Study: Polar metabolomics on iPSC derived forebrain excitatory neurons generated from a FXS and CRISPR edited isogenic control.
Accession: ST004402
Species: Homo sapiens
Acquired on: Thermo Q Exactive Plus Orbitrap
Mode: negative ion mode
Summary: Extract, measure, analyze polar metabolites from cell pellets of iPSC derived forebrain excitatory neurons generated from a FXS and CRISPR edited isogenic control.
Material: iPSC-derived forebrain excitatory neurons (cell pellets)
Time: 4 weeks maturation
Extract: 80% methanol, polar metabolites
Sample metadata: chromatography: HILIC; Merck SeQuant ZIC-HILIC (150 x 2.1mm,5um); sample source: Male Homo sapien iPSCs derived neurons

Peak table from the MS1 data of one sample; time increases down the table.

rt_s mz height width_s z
110 106.042 1.7e5 4 -
110 747.520 1.5e5 7 -
110 860.544 7.1e4 7 -
110 491.484 3.9e4 6 -
111 786.531 2.1e5 10 -
111 787.534 1.7e5 6 -
111 409.405 1.4e5 9 -
111 834.530 1.3e5 6 -
111 451.452 1.2e5 9 -
111 417.769 9.6e4 10 2
111 913.580 9.2e4 6 -
111 337.206 8.6e4 8 -
111 98.396 7.5e4 6 -
111 381.231 6.7e4 9 -
111 861.549 6.6e4 7 -
111 88.039 6.2e4 46 -
111 379.753 5.0e4 4 -
111 221.104 4.6e4 3 -
112 393.769 1.3e5 6 2
112 493.499 9.9e4 9 1
112 479.375 9.7e4 10 1
112 381.374 8.2e4 6 -
112 341.196 6.8e4 10 -
112 407.390 6.5e4 9 -
112 423.421 5.9e4 10 -
112 437.437 5.9e4 9 -
112 395.389 5.5e4 10 -
112 465.468 5.0e4 6 -
112 653.302 4.9e4 9 -
112 535.401 4.6e4 10 -
112 353.216 4.5e4 6 -
112 449.437 3.8e4 6 -
112 563.469 3.1e4 7 -
112 612.330 3.0e4 6 -
113 764.525 2.2e5 10 1
113 776.561 1.8e5 10 -
113 227.105 1.5e5 9 -
113 489.278 1.3e5 7 1
113 312.299 1.3e5 9 -
113 857.519 1.2e5 7 -
113 367.358 1.2e5 13 -
113 307.158 1.0e5 9 -
113 341.270 9.9e4 12 -
113 286.273 7.2e4 13 -
113 564.345 6.9e4 11 -
113 392.762 6.8e4 10 -
113 784.514 6.8e4 6 -
113 341.206 5.1e4 11 -
113 165.018 4.9e4 19 -
113 365.197 4.4e4 4 -
113 321.211 7.9e4 9 -
113 535.546 7.8e4 10 1
113 242.068 5.4e4 6 -
113 688.493 5.3e4 13 -
113 479.484 5.0e4 9 -
113 425.400 4.9e4 10 -
113 397.227 4.6e4 6 -
113 507.515 3.7e4 9 -
113 547.283 3.4e4 7 -
113 467.447 3.4e4 6 -
114 277.185 2.2e5 9 -
114 722.514 2.1e5 13 1
114 369.301 1.9e5 9 1
114 742.541 1.4e5 13 -
114 738.509 1.2e5 6 -
114 327.254 9.7e4 6 -
114 249.090 9.1e4 16 -
114 185.111 8.1e4 9 -
114 83.032 7.1e4 9 -
114 323.169 6.3e4 6 -
114 341.179 5.5e4 9 -
114 323.296 5.0e4 9 -
114 575.433 4.9e4 9 -
114 243.088 4.7e4 9 -
114 534.489 2.2e5 9 1
114 279.162 2.2e5 10 -
114 473.400 1.6e5 9 1
114 507.370 1.1e5 9 -
114 429.374 9.1e4 10 -
114 353.200 8.9e4 7 -
114 339.291 7.1e4 9 -
114 563.432 6.6e4 6 -
114 353.343 6.4e4 9 -
114 577.448 5.6e4 7 -
114 365.342 5.0e4 7 -
114 547.437 3.7e4 6 -
116 226.073 1.7e5 16 -
116 229.084 1.7e5 16 -
116 223.074 1.7e5 4 -
116 165.040 1.6e5 17 -
116 313.239 1.6e5 17 -
116 543.442 1.6e5 11 -
116 251.105 1.6e5 10 -
116 240.089 1.6e5 9 -
116 697.292 1.6e5 9 1
116 269.116 1.5e5 5 -
116 596.335 1.5e5 11 1
116 508.474 1.5e5 6 1
116 70.816 1.2e5 10 -
116 317.139 1.2e5 9 -
